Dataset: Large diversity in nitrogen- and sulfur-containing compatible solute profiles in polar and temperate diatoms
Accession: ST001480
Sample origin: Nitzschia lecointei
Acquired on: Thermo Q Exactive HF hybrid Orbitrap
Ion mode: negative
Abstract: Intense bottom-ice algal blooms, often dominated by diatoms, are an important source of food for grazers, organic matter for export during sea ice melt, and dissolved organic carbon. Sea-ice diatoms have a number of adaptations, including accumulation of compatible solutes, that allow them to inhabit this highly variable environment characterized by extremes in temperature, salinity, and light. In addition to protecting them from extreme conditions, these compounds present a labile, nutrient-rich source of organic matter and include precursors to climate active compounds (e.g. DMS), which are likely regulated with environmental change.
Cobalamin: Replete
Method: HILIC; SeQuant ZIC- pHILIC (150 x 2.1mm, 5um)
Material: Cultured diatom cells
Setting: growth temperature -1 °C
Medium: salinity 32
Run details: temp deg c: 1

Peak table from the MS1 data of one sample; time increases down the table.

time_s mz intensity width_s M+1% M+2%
857 150.066 4.1e5 22 - -
857 82.040 4.1e5 7 - -
857 159.067 3.8e5 25 - -
857 95.024 3.3e5 17 - -
857 108.039 1.3e5 9 - -
857 203.093 1.3e5 7 - -
857 60.973 1.2e5 13 - -
858 147.067 2.9e5 11 - -
858 133.059 1.1e5 20 - -
858 234.872 1.1e5 9 - -
858 127.050 1.0e5 16 - -
859 61.005 2.7e5 35 - -
859 115.075 1.1e5 19 - -
859 148.952 9.1e4 7 - -
860 120.056 6.9e5 13 - -
860 133.051 4.1e5 13 - -
860 209.009 3.7e5 14 - -
860 116.024 2.5e5 9 - -
860 71.013 2.4e5 85 - -
860 101.060 1.4e5 6 - -
860 201.078 1.4e5 15 - -
860 210.078 1.4e5 19 - -
860 188.057 1.2e5 12 - -
861 60.869 3.7e5 6 - -
861 238.870 1.7e5 27 - -
861 237.871 1.4e5 20 - -
861 204.089 1.1e5 9 - -
862 214.080 2.6e5 21 - -
862 76.990 1.6e5 22 - -
862 117.018 1.8e5 22 - -
862 115.039 9.0e4 6 - -
863 213.074 2.7e5 6 - -
863 111.019 2.1e5 8 - -
863 240.871 2.1e5 19 - -
863 183.067 1.4e5 13 - -
863 72.008 1.2e5 9 - -
864 90.970 6.9e5 48 - -
865 227.431 2.1e5 29 - -
865 184.062 9.9e4 6 - -
865 162.893 8.7e4 8 - -
866 190.073 1.7e5 19 - -
866 132.029 1.6e5 21 - -
866 107.037 1.2e5 10 - -
866 88.003 1.2e5 6 - -
866 87.019 1.1e5 17 - -
866 143.107 9.3e4 11 - -
867 63.999 1.4e5 18 - -
867 283.637 9.1e4 19 - -
868 60.974 1.3e5 11 - -
869 61.017 6.0e5 21 - -
869 156.056 1.4e5 11 - -
869 114.935 1.2e5 9 - -
869 236.870 1.1e5 8 - -
870 818.262 2.1e5 10 - -
870 185.082 9.4e4 8 - -
870 238.879 9.3e4 7 - -
871 386.034 2.8e5 10 - -
871 65.997 1.8e5 8 - -
871 227.434 1.7e5 6 - -
871 96.056 1.5e5 7 - -
871 99.019 1.4e5 6 - -
871 172.957 1.0e5 5 - -
872 72.008 1.2e5 8 - -
873 148.961 1.5e5 13 - -
874 135.055 1.1e5 16 - -
874 115.039 1.1e5 7 - -
875 223.025 1.7e5 8 - -
875 114.055 1.1e5 6 - -
876 60.975 1.7e5 11 - -
876 114.935 1.5e5 14 - -
876 156.942 1.4e5 21 - -
876 89.013 9.3e4 11 - -
877 61.115 4.5e5 6 - -
877 158.934 1.9e5 77 - -
877 166.061 1.1e5 10 - -
878 136.939 4.4e5 75 - -
880 132.983 1.6e5 10 - -
880 146.024 1.2e5 8 - -
880 87.019 1.1e5 21 - -
881 216.909 6.0e5 9 - -
881 98.963 5.2e5 10 - -
881 97.958 4.4e5 14 - -
881 133.013 1.9e5 32 - -
881 899.288 1.6e5 9 - -
881 61.009 1.4e5 8 - -
882 61.003 3.0e5 18 - -
882 404.131 2.4e5 9 - -
883 194.905 2.6e5 78 - -
883 114.055 1.3e5 10 - -
884 136.051 7.2e5 6 - -
884 163.062 6.4e5 11 - -
884 122.035 5.4e5 7 - -
884 99.019 3.4e5 9 - -
884 97.040 3.1e5 8 - -
884 108.019 2.8e5 8 - -
884 175.062 2.7e5 9 - -
884 111.019 2.0e5 5 - -
884 146.071 1.9e5 11 - -
884 216.897 1.7e5 15 - -
884 96.056 1.6e5 5 - -
